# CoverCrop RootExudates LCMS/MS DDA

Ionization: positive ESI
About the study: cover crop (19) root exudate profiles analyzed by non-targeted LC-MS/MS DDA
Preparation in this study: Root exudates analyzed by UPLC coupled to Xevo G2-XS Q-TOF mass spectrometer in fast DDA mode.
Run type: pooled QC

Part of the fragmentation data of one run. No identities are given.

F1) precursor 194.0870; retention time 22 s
(77.038, 4.6%),
(77.044, 13.3%),
(105.065, 4.4%),
(107.050, 100.0%),
(121.086, 7.7%),
(135.041, 56.1%),
(135.049, 35.6%),
(135.081, 4.4%),
(135.905, 3.7%),
(136.046, 3.9%),
(165.078, 6.2%)

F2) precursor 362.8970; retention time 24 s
(90.935, 2.7%),
(90.974, 100.0%),
(90.981, 84.1%),
(158.965, 63.4%),
(164.920, 5.8%),
(226.896, 4.6%)

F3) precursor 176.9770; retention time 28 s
(82.981, 3.3%),
(84.957, 2.6%),
(84.966, 4.0%),
(91.053, 100.0%),
(91.060, 30.7%),
(107.085, 2.7%),
(113.968, 3.0%),
(117.056, 4.3%),
(119.006, 3.0%),
(119.049, 23.5%)

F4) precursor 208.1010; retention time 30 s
(79.053, 3.4%),
(84.961, 100.0%),
(85.975, 3.9%),
(105.059, 2.9%),
(105.073, 3.9%),
(107.050, 31.8%),
(108.049, 2.9%),
(110.934, 3.2%),
(120.952, 2.9%),
(131.928, 3.4%),
(133.032, 4.0%),
(133.076, 3.9%),
(135.004, 3.4%),
(148.119, 10.8%),
(149.055, 9.0%),
(149.061, 24.8%),
(191.000, 4.7%)

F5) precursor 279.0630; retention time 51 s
(173.054, 2.0%),
(201.046, 100.0%),
(202.049, 10.6%)

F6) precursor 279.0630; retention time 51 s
(173.050, 3.7%),
(201.046, 100.0%),
(202.045, 4.6%),
(202.055, 5.5%)

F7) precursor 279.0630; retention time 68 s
(173.051, 3.5%),
(201.047, 100.0%),
(202.054, 14.3%)

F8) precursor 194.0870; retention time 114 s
(56.967, 5.4%),
(58.069, 5.4%),
(77.044, 10.9%),
(79.055, 15.4%),
(107.049, 87.9%),
(107.057, 27.4%),
(108.046, 11.8%),
(126.948, 6.3%),
(134.996, 5.7%),
(135.045, 100.0%),
(135.061, 13.3%),
(136.044, 7.3%),
(148.117, 6.3%),
(149.106, 5.4%)

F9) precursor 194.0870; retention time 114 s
(107.048, 55.8%),
(107.054, 67.5%),
(108.051, 19.5%),
(112.004, 6.1%),
(117.064, 5.4%),
(135.043, 100.0%),
(135.053, 13.7%),
(135.098, 4.6%),
(135.127, 4.6%),
(136.044, 5.1%),
(136.052, 16.4%),
(155.898, 4.4%),
(166.074, 4.6%)

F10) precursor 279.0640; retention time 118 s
(173.051, 2.5%),
(201.047, 100.0%),
(202.049, 10.8%)

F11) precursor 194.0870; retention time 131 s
(70.982, 7.6%),
(87.006, 4.0%),
(107.052, 100.0%),
(107.896, 4.3%),
(108.050, 4.5%),
(133.037, 6.3%),
(135.046, 49.3%),
(135.053, 23.2%),
(136.054, 4.5%),
(155.879, 5.2%)

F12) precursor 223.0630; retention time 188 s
(84.009, 5.9%),
(93.972, 5.6%),
(96.932, 11.4%),
(96.939, 33.9%),
(96.945, 18.0%),
(97.950, 16.7%),
(97.970, 100.0%),
(109.988, 5.3%),
(111.018, 12.3%),
(113.026, 7.6%),
(114.950, 7.0%),
(120.980, 10.0%),
(135.011, 5.3%),
(137.965, 24.3%),
(138.975, 10.9%),
(140.955, 5.3%),
(140.963, 5.9%),
(140.972, 17.3%),
(141.924, 7.9%),
(149.031, 5.6%),
(164.951, 5.3%),
(182.069, 7.6%),
(191.005, 5.6%)
